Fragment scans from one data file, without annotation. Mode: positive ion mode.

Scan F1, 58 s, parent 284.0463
243.0198 999; 225.0092 359; 101.0087 329; 140.9883 302; 82.9983 142; 201.0094 135; 182.9989 119; 57.0705 25

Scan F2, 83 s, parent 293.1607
230.1386 999; 86.0975 619; 163.0389 596; 132.1020 489; 144.1019 410; 114.1028 232; 98.0974 195; 97.0294 182; 69.0710 156; 72.0819 124; 58.0299 102

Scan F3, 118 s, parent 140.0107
100.0247 999; 56.9655 579; 82.0143 524; 116.9721 497; 111.0443 364; 57.9354 349; 123.0404 302; 55.0185 256; 97.0652 250; 70.0657 233; 67.0548 224; 95.0859 222; 95.0495 222; 65.0392 182

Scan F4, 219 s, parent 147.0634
118.0653 999; 91.0546 933; 65.0392 392; 100.0760 122; 82.0656 112; 105.0701 101; 123.9645 72

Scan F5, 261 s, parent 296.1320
120.0809 999; 166.0862 541; 84.0449 386; 103.0545 112; 186.0913 71; 232.0967 71; 149.0487 60; 56.0502 35

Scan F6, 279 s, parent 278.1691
147.0441 999; 119.0493 340; 114.1028 208; 91.0547 166; 218.1175 122; 72.0814 71

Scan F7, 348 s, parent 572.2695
193.0859 999; 163.0753 886; 137.0598 61; 279.1012 54; 127.1117 45; 231.1591 42; 85.0287 35; 70.0657 28

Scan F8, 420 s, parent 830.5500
830.5504 999

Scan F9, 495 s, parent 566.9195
114.0916 999; 228.1593 632; 210.1488 630; 341.2432 305; 557.9136 288; 322.2487 184; 96.0812 153; 454.3268 143; 435.3316 139; 501.3733 115

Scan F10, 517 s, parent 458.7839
458.7838 999; 70.0657 807; 402.2419 660; 353.7155 435; 444.7863 181; 86.0968 152; 297.6752 101; 227.1023 92; 388.2446 92; 183.1491 72; 112.0872 72; 339.7180 68; 199.1076 59; 253.1659 55

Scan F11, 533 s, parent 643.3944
637.7190 999; 643.3948 853; 215.1277 801; 631.7137 709; 177.1120 222; 259.1537 126; 303.1798 109; 459.2791 91; 327.2007 90; 372.2297 89; 503.3071 84; 239.1488 75; 564.3587 72; 283.1754 65

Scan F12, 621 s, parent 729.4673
729.4670 999; 323.2578 598; 717.7880 542; 711.7843 215; 279.2316 191; 177.1121 112; 415.2527 50; 503.3050 47; 221.1385 46; 591.3585 44; 169.1223 41; 564.3583 36; 371.2269 36; 652.4111 34

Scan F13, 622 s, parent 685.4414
673.7625 999; 323.2579 997; 685.4412 749; 667.7570 501; 279.2317 351; 177.1121 227; 662.0780 96; 463.2542 84; 221.1384 78; 371.2280 76; 503.3065 75; 429.0898 74; 547.3318 69; 507.2807 65

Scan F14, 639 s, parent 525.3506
323.2578 999; 279.2316 411; 507.8322 393; 89.0601 383; 133.0860 260; 81.0704 190; 95.0859 162; 97.1015 161; 177.1121 98; 155.0703 85; 109.1015 84; 121.1013 78; 123.1170 72; 111.0443 70

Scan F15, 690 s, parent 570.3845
325.2735 999; 89.0602 358; 552.8657 293; 133.0860 266; 543.8610 234; 562.3732 222; 307.2630 134; 95.0859 110; 109.1015 107; 177.1121 106; 97.1016 99; 81.0704 98; 263.2367 87; 245.2263 78

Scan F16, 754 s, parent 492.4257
311.2943 999; 457.3524 148; 103.0749 60; 95.0852 59; 81.0697 53; 67.0542 40; 57.0715 39; 195.1225 33; 245.2254 27; 133.1006 25

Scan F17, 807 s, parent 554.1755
371.1010 999; 223.0635 358; 73.0474 245; 297.0826 205; 91.0578 71; 519.1389 41

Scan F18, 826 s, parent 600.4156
167.1067 999; 121.1014 686; 107.0860 618; 157.1012 600; 95.0860 525; 93.0703 514; 145.1013 502; 233.1539 493; 81.0703 478; 133.1013 471; 197.1323 446; 211.1481 323; 185.1326 322; 255.1744 316

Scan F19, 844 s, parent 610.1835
355.0695 999; 73.0473 369; 285.0094 212; 221.0842 204; 281.0509 199; 266.9988 195; 299.0614 193; 239.0948 181; 149.0448 99; 373.0797 82; 91.0578 50

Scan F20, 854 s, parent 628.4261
371.1009 999; 355.0695 503; 283.2629 427; 223.0635 406; 445.1195 247; 73.0473 246; 299.0616 172; 89.0602 153; 133.0859 73; 167.0553 59

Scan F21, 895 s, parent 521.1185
299.0616 999; 223.0636 835; 309.2786 330; 281.0506 178; 503.3945 171; 73.0474 119; 149.0450 109; 167.0555 105; 416.0372 85; 91.0578 65; 345.9761 57; 239.0950 43; 264.0902 29; 114.0736 28

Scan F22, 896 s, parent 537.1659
283.2628 999; 503.1069 203; 149.0448 167; 73.0473 136; 167.0553 70; 345.9765 62; 89.0600 56; 223.0633 52; 239.0946 38; 326.9650 35
